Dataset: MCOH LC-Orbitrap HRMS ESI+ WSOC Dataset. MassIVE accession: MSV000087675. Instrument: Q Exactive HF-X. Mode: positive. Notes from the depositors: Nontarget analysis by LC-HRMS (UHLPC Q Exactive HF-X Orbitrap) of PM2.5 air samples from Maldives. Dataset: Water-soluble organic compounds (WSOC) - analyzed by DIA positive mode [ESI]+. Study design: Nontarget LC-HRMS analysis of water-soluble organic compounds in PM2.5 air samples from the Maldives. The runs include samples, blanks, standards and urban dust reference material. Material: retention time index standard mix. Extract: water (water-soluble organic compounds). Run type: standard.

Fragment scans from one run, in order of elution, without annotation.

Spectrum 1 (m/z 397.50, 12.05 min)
* 55.055 -> 5
* 58.065 -> 5
* 59.061 -> 100
* 69.070 -> 9
* 79.059 -> 8
* 81.077 -> 6
* 84.087 -> 6
* 87.050 -> 4
* 89.066 -> 6
* 91.059 -> 5
* 96.085 -> 9
* 102.094 -> 13
* 114.091 -> 18
* 133.086 -> 6
* 144.102 -> 5
* 164.921 -> 5
* 322.249 -> 5
* 340.259 -> 5

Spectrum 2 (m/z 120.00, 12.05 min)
* 53.039 -> 13
* 55.055 -> 19
* 58.065 -> 100
* 59.061 -> 22
* 59.073 -> 74
* 60.045 -> 73
* 62.929 -> 19
* 70.065 -> 21
* 71.073 -> 20
* 79.059 -> 15
* 81.077 -> 13
* 91.059 -> 27
* 95.053 -> 12
* 95.065 -> 15
* 98.987 -> 65
* 100.079 -> 22
* 105.071 -> 14
* 118.086 -> 54

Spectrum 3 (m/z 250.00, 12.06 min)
* 53.039 -> 14
* 55.055 -> 13
* 58.065 -> 16
* 59.061 -> 100
* 65.039 -> 20
* 71.060 -> 11
* 79.059 -> 18
* 81.077 -> 15
* 83.093 -> 10
* 91.059 -> 34
* 93.074 -> 26
* 95.053 -> 17
* 105.046 -> 11
* 115.054 -> 12
* 121.065 -> 14
* 123.117 -> 11
* 127.015 -> 73
* 165.055 -> 15

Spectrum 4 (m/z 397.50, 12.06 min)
* 55.055 -> 4
* 58.065 -> 5
* 59.061 -> 100
* 69.034 -> 4
* 69.070 -> 8
* 79.059 -> 8
* 81.077 -> 5
* 84.087 -> 5
* 87.050 -> 4
* 89.066 -> 6
* 91.059 -> 5
* 96.085 -> 8
* 102.094 -> 12
* 114.091 -> 16
* 133.086 -> 5
* 164.921 -> 5
* 322.249 -> 5
* 340.259 -> 5

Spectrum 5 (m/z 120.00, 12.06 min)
* 53.039 -> 13
* 55.055 -> 21
* 56.050 -> 12
* 58.065 -> 100
* 59.061 -> 19
* 59.073 -> 74
* 60.045 -> 75
* 62.929 -> 16
* 70.065 -> 23
* 71.073 -> 20
* 79.059 -> 14
* 81.077 -> 12
* 91.059 -> 30
* 95.065 -> 13
* 98.988 -> 59
* 100.079 -> 25
* 105.071 -> 20
* 118.086 -> 56

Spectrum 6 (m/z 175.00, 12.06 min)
* 55.055 -> 9
* 59.061 -> 4
* 62.929 -> 7
* 62.963 -> 9
* 72.044 -> 12
* 80.981 -> 5
* 83.093 -> 12
* 89.077 -> 6
* 98.988 -> 100
* 100.115 -> 4
* 118.086 -> 9
* 138.993 -> 11
* 140.991 -> 5
* 149.045 -> 7
* 167.055 -> 19

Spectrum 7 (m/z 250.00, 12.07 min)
* 53.039 -> 11
* 55.055 -> 11
* 58.065 -> 12
* 59.061 -> 100
* 62.929 -> 10
* 65.039 -> 16
* 71.060 -> 11
* 79.059 -> 15
* 81.077 -> 11
* 91.059 -> 29
* 93.074 -> 20
* 95.053 -> 14
* 105.046 -> 9
* 115.054 -> 10
* 121.065 -> 11
* 123.117 -> 9
* 127.015 -> 60
* 165.055 -> 12

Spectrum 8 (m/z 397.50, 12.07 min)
* 55.055 -> 5
* 58.065 -> 5
* 59.061 -> 100
* 69.034 -> 5
* 69.070 -> 8
* 79.059 -> 8
* 81.077 -> 5
* 84.087 -> 5
* 89.066 -> 7
* 91.059 -> 5
* 96.085 -> 8
* 102.094 -> 11
* 114.091 -> 17
* 133.086 -> 6
* 149.023 -> 4
* 164.921 -> 5
* 322.249 -> 6
* 340.259 -> 6

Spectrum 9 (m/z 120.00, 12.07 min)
* 53.039 -> 15
* 55.055 -> 22
* 58.065 -> 100
* 59.061 -> 20
* 59.073 -> 79
* 60.045 -> 87
* 62.929 -> 17
* 65.039 -> 14
* 70.065 -> 22
* 71.073 -> 20
* 79.059 -> 17
* 91.059 -> 32
* 95.053 -> 14
* 95.065 -> 15
* 98.987 -> 48
* 100.079 -> 25
* 105.071 -> 21
* 118.086 -> 51

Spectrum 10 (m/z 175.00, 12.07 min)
* 55.055 -> 13
* 59.061 -> 5
* 62.929 -> 11
* 62.963 -> 9
* 64.927 -> 5
* 72.044 -> 18
* 80.981 -> 5
* 83.093 -> 16
* 89.077 -> 8
* 98.988 -> 100
* 100.115 -> 6
* 118.086 -> 11
* 135.044 -> 5
* 138.993 -> 12
* 140.991 -> 6
* 149.045 -> 10
* 153.139 -> 6
* 167.055 -> 27

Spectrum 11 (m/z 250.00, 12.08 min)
* 53.039 -> 14
* 55.055 -> 13
* 58.065 -> 16
* 59.061 -> 100
* 65.039 -> 21
* 71.060 -> 12
* 79.059 -> 19
* 81.077 -> 15
* 91.059 -> 36
* 93.074 -> 28
* 95.053 -> 19
* 95.090 -> 12
* 105.046 -> 12
* 115.054 -> 14
* 121.065 -> 16
* 123.117 -> 11
* 127.015 -> 86
* 165.055 -> 17

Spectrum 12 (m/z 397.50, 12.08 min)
* 55.055 -> 5
* 58.065 -> 5
* 59.061 -> 100
* 69.034 -> 4
* 69.070 -> 8
* 79.059 -> 8
* 81.077 -> 5
* 84.087 -> 5
* 89.066 -> 5
* 91.059 -> 5
* 96.085 -> 8
* 102.094 -> 10
* 114.091 -> 16
* 133.086 -> 5
* 164.921 -> 6
* 322.249 -> 5
* 340.259 -> 5
